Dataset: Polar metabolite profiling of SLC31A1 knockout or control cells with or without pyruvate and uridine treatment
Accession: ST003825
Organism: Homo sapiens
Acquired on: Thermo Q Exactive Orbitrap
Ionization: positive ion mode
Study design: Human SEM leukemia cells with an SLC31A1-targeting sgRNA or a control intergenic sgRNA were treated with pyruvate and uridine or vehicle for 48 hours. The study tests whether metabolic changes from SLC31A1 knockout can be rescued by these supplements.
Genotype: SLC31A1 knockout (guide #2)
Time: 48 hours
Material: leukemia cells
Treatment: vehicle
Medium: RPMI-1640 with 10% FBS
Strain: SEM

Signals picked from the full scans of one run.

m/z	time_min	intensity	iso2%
158.045	8.11	8.0e4	-
491.101	8.11	7.3e4	-
364.067	8.11	5.6e4	-
216.086	8.14	3.6e5	-
410.071	8.14	3.4e5	-
190.071	8.14	3.3e5	-
304.065	8.14	3.2e5	-
209.077	8.14	2.8e5	-
142.050	8.14	2.6e5	-
90.055	8.14	2.6e5	-
214.032	8.14	2.5e5	-
147.029	8.14	2.4e5	-
246.061	8.14	2.3e5	-
301.052	8.14	2.0e5	-
264.071	8.14	1.9e5	-
333.080	8.14	1.8e5	-
124.039	8.14	1.6e5	-
316.063	8.14	1.3e5	-
242.066	8.14	1.3e5	-
334.112	8.14	1.2e5	-
129.018	8.14	9.4e4	-
290.055	8.14	8.8e4	-
338.071	8.14	8.1e4	-
175.043	8.14	8.0e4	-
257.065	8.14	7.6e4	-
212.055	8.14	7.3e4	-
298.112	8.14	6.9e4	-
442.118	8.14	6.0e4	-
260.076	8.16	3.2e5	-
218.066	8.16	2.9e5	-
174.076	8.16	2.3e5	-
263.087	8.16	2.1e5	-
273.058	8.16	1.9e5	-
259.092	8.16	1.5e5	-
313.033	8.16	1.5e5	-
366.138	8.16	1.5e5	-
176.055	8.16	1.4e5	-
214.091	8.16	1.2e5	-
320.096	8.16	1.1e5	-
245.113	8.16	1.1e5	-
